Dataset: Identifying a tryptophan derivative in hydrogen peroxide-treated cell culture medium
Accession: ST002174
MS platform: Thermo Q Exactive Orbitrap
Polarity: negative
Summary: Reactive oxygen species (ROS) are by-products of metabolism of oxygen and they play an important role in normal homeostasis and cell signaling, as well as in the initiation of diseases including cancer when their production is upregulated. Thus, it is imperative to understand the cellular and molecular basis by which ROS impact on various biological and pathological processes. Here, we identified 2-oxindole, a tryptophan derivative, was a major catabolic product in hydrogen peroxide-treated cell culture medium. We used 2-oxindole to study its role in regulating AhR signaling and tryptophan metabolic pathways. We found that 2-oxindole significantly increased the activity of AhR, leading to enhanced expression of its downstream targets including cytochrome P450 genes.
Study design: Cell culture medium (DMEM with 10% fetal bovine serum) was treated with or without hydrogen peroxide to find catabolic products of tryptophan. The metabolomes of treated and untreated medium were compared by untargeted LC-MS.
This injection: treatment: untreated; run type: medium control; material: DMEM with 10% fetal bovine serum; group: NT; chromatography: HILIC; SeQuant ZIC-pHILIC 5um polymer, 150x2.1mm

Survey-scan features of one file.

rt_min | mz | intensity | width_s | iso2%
10.28 | 665.1168 | 7.5e4 | 13 | -
10.28 | 344.0756 | 4.3e4 | 11 | -
10.28 | 277.9313 | 3.8e4 | 22 | -
10.28 | 198.9338 | 3.7e4 | 27 | -
10.28 | 434.8930 | 3.4e4 | 19 | -
10.28 | 356.9156 | 2.3e4 | 18 | -
10.28 | 202.9280 | 2.2e4 | 27 | -
10.30 | 246.0570 | 2.1e5 | 34 | -
10.30 | 148.8629 | 9.3e4 | 18 | -
10.30 | 259.9207 | 5.3e4 | 22 | -
10.30 | 664.1196 | 4.5e4 | 15 | -
10.30 | 331.5554 | 2.2e4 | 9 | -
10.32 | 96.9863 | 1.8e5 | 10 | -
10.32 | 200.9309 | 4.4e4 | 25 | -
10.32 | 199.9533 | 3.4e4 | 18 | -
10.32 | 200.9505 | 2.4e4 | 21 | -
10.35 | 96.9591 | 3.2e4 | 71 | -
10.37 | 254.9385 | 9.5e4 | 20 | -
10.37 | 197.9573 | 9.0e4 | 19 | -
10.37 | 234.9308 | 7.5e4 | 18 | -
10.37 | 346.8914 | 7.0e4 | 16 | -
10.37 | 108.9008 | 6.4e4 | 33 | -
10.37 | 97.0210 | 4.3e4 | 10 | -
10.37 | 253.9416 | 3.8e4 | 16 | -
10.37 | 236.9278 | 2.9e4 | 16 | -
10.37 | 278.9285 | 2.5e4 | 19 | -
10.40 | 98.9475 | 9.3e4 | 12 | -
10.40 | 251.9451 | 6.7e4 | 19 | -
10.40 | 110.8979 | 4.4e4 | 34 | -
10.40 | 196.0643 | 3.2e4 | 32 | -
10.40 | 348.8884 | 2.9e4 | 15 | -
10.40 | 211.0832 | 2.9e4 | 18 | -
10.40 | 96.9164 | 2.8e4 | 35 | -
10.40 | 94.9559 | 2.4e4 | 39 | -
10.43 | 98.9830 | 7.9e4 | 10 | -
10.45 | 89.0078 | 3.4e4 | 46 | -
10.45 | 70.9340 | 3.2e4 | 19 | -
10.45 | 176.9517 | 2.8e4 | 15 | -
10.45 | 95.0316 | 2.1e4 | 9 | -
10.47 | 125.9453 | 1.8e5 | 15 | -
10.47 | 126.9025 | 1.4e5 | 35 | -
10.47 | 98.9480 | 1.1e5 | 31 | -
10.47 | 112.9220 | 9.7e4 | 32 | -
10.47 | 248.0541 | 7.7e4 | 33 | -
10.47 | 211.0008 | 6.3e4 | 12 | -
10.47 | 195.0001 | 6.0e4 | 17 | -
10.47 | 91.9656 | 5.6e4 | 17 | -
10.47 | 330.4814 | 4.5e4 | 14 | -
10.47 | 178.9488 | 4.4e4 | 15 | -
10.47 | 146.9660 | 2.6e4 | 12 | -
10.47 | 72.9305 | 2.6e4 | 19 | -
10.47 | 357.9815 | 2.3e4 | 15 | -
10.50 | 299.0248 | 1.4e5 | 14 | -
10.50 | 108.9187 | 1.1e5 | 15 | -
10.50 | 462.9902 | 1.1e5 | 14 | 66
10.50 | 195.0995 | 8.4e4 | 17 | -
10.50 | 127.9423 | 5.7e4 | 17 | -
10.50 | 329.4829 | 4.0e4 | 18 | -
10.50 | 177.0396 | 3.7e4 | 19 | -
10.50 | 110.9158 | 3.6e4 | 14 | -
10.50 | 327.4858 | 3.2e4 | 15 | -
10.50 | 298.0283 | 3.0e4 | 14 | -
10.50 | 331.4798 | 2.6e4 | 21 | -
10.52 | 243.0273 | 1.0e5 | 14 | -
10.52 | 128.8995 | 8.3e4 | 31 | -
10.52 | 305.9768 | 7.3e4 | 11 | -
10.52 | 96.9169 | 5.9e4 | 14 | -
10.52 | 361.0074 | 5.3e4 | 12 | -
10.52 | 466.9840 | 3.7e4 | 15 | -
10.52 | 411.9836 | 2.9e4 | 12 | -
10.52 | 97.0031 | 2.3e4 | 20 | -
10.52 | 355.9848 | 2.2e4 | 14 | -
10.54 | 301.9825 | 2.0e5 | 11 | -
10.54 | 123.9482 | 1.9e5 | 15 | -
10.54 | 303.9797 | 1.9e5 | 11 | -
10.54 | 319.0065 | 1.8e5 | 17 | -
10.54 | 250.9762 | 1.8e5 | 11 | -
10.54 | 110.9249 | 1.4e5 | 33 | -
10.54 | 246.9820 | 1.4e5 | 14 | -
10.54 | 283.0298 | 1.3e5 | 22 | -
10.54 | 68.9946 | 1.2e5 | 19 | -
10.54 | 199.9695 | 9.2e4 | 15 | -
10.54 | 106.9216 | 9.0e4 | 15 | -
10.54 | 460.9931 | 8.2e4 | 12 | -
10.54 | 131.0352 | 7.4e4 | 9 | -
10.54 | 356.9833 | 7.2e4 | 12 | -
10.54 | 354.9860 | 6.9e4 | 12 | -
10.54 | 252.9733 | 5.8e4 | 11 | -
10.54 | 328.4844 | 5.5e4 | 15 | -
10.54 | 221.0469 | 5.2e4 | 11 | -
10.54 | 318.0103 | 4.9e4 | 13 | -
10.54 | 407.9893 | 4.7e4 | 14 | -
10.54 | 409.9867 | 4.6e4 | 12 | -
10.54 | 214.0484 | 4.4e4 | 15 | -
10.54 | 358.9802 | 3.6e4 | 9 | -
10.54 | 515.9936 | 3.4e4 | 15 | -
10.54 | 286.0723 | 3.3e4 | 14 | -
10.54 | 118.0399 | 2.9e4 | 9 | -
10.54 | 140.0011 | 2.9e4 | 22 | -
10.54 | 387.9924 | 2.9e4 | 9 | -
10.54 | 307.9738 | 2.6e4 | 6 | -
10.54 | 231.9525 | 2.5e4 | 9 | -
10.54 | 352.9890 | 2.3e4 | 8 | -
10.58 | 299.9855 | 9.3e4 | 11 | -
10.58 | 195.1004 | 7.2e4 | 14 | -
10.58 | 145.0510 | 7.1e4 | 10 | -
10.58 | 321.0035 | 6.7e4 | 12 | -
10.58 | 156.0423 | 5.0e4 | 11 | -
10.58 | 89.0385 | 4.0e4 | 21 | -
10.58 | 110.9843 | 3.7e4 | 19 | -
10.58 | 70.9558 | 3.4e4 | 12 | -
10.58 | 215.2044 | 3.1e4 | 15 | -
10.58 | 106.0598 | 2.2e4 | 20 | -
10.58 | 126.0298 | 2.1e4 | 25 | -
10.60 | 350.0310 | 1.6e5 | 16 | -
10.60 | 282.0653 | 1.5e5 | 18 | -
10.60 | 292.1627 | 1.5e5 | 10 | -
10.60 | 98.9836 | 1.3e5 | 16 | -
10.60 | 103.9978 | 1.1e5 | 17 | -
10.60 | 159.0653 | 9.6e4 | 21 | -
10.60 | 291.9839 | 9.6e4 | 10 | -
10.60 | 102.0185 | 7.8e4 | 22 | -
10.60 | 173.0811 | 6.5e4 | 18 | -
10.60 | 242.1479 | 6.3e4 | 11 | -
10.60 | 250.0930 | 5.2e4 | 11 | -
10.60 | 99.0189 | 4.3e4 | 61 | -
10.60 | 229.0250 | 3.9e4 | 25 | -
10.60 | 126.9970 | 3.7e4 | 19 | -
10.60 | 127.0138 | 3.6e4 | 32 | -
10.60 | 117.0546 | 3.6e4 | 51 | -
10.60 | 174.9852 | 3.5e4 | 27 | -
10.60 | 282.0335 | 3.4e4 | 21 | -
10.60 | 118.4821 | 3.4e4 | 11 | -
10.60 | 95.9847 | 3.2e4 | 26 | -
10.60 | 114.7524 | 3.1e4 | 8 | -
10.60 | 105.0182 | 2.8e4 | 22 | -
10.60 | 80.9738 | 2.8e4 | 17 | -
10.60 | 138.0186 | 2.2e4 | 27 | -
10.60 | 113.0062 | 2.2e4 | 22 | -
10.60 | 112.9981 | 2.2e4 | 10 | -
10.63 | 87.0077 | 2.0e5 | 42 | -
10.63 | 145.0496 | 1.8e5 | 19 | -
10.63 | 116.0342 | 1.2e5 | 42 | -
10.63 | 165.0395 | 1.2e5 | 13 | -
10.63 | 352.0282 | 1.0e5 | 13 | -
10.63 | 383.1005 | 9.3e4 | 10 | -
10.63 | 92.9589 | 8.4e4 | 39 | -
10.63 | 137.0234 | 7.6e4 | 33 | -
10.63 | 806.2811 | 5.9e4 | 12 | -
10.63 | 347.0752 | 5.6e4 | 16 | -
10.63 | 275.0540 | 5.4e4 | 29 | -
10.63 | 204.0329 | 5.3e4 | 10 | -
10.63 | 187.0968 | 4.7e4 | 19 | -
10.63 | 294.1610 | 4.6e4 | 11 | -
10.63 | 316.1153 | 4.3e4 | 13 | -
10.63 | 241.0289 | 3.7e4 | 11 | -
10.63 | 140.0707 | 3.7e4 | 16 | -
10.63 | 204.0296 | 3.3e4 | 19 | -
10.63 | 158.0813 | 3.1e4 | 22 | -
10.63 | 609.1325 | 3.1e4 | 14 | -
10.63 | 243.0769 | 3.0e4 | 10 | -
10.63 | 99.0076 | 2.8e4 | 15 | -
10.63 | 181.0283 | 2.5e4 | 12 | -
10.63 | 94.7787 | 2.3e4 | 8 | -
10.63 | 474.1331 | 2.3e4 | 10 | -
10.66 | 344.0885 | 2.0e5 | 12 | 38
10.66 | 168.0423 | 1.6e5 | 17 | -
10.66 | 219.0336 | 1.5e5 | 15 | -
10.66 | 318.0419 | 1.3e5 | 15 | -
10.66 | 130.0499 | 1.2e5 | 18 | -
10.66 | 99.9691 | 1.2e5 | 35 | -
10.66 | 142.0499 | 1.0e5 | 24 | -
10.66 | 291.9797 | 9.9e4 | 13 | -
10.66 | 160.8412 | 9.2e4 | 10 | -
10.66 | 108.9364 | 8.2e4 | 42 | -
10.66 | 472.1361 | 6.1e4 | 10 | -
10.66 | 699.0776 | 5.9e4 | 13 | -
10.66 | 286.0727 | 5.6e4 | 10 | -
10.66 | 320.0389 | 4.9e4 | 12 | -
10.66 | 122.0236 | 4.6e4 | 21 | -
10.66 | 154.8681 | 4.6e4 | 10 | -
10.66 | 701.0749 | 4.5e4 | 8 | -
10.66 | 144.0656 | 4.3e4 | 22 | -
10.66 | 607.1349 | 3.8e4 | 12 | -
10.66 | 307.1148 | 3.7e4 | 10 | -
10.66 | 293.9775 | 3.4e4 | 13 | -
10.66 | 218.0398 | 3.3e4 | 16 | -
10.66 | 268.0762 | 3.1e4 | 8 | -
10.66 | 181.0839 | 3.0e4 | 13 | -
10.66 | 461.7671 | 2.9e4 | 21 | -
10.66 | 118.9506 | 2.8e4 | 15 | -
10.66 | 353.5433 | 2.8e4 | 21 | -
10.66 | 154.0863 | 2.4e4 | 48 | -
10.66 | 115.4428 | 2.3e4 | 18 | -
10.66 | 823.9400 | 2.3e4 | 11 | -
10.66 | 72.8089 | 2.3e4 | 8 | -
10.68 | 226.0481 | 1.9e5 | 15 | -
10.68 | 124.9999 | 1.7e5 | 19 | -
10.68 | 156.0237 | 1.4e5 | 12 | -
10.68 | 188.0688 | 1.1e5 | 14 | -
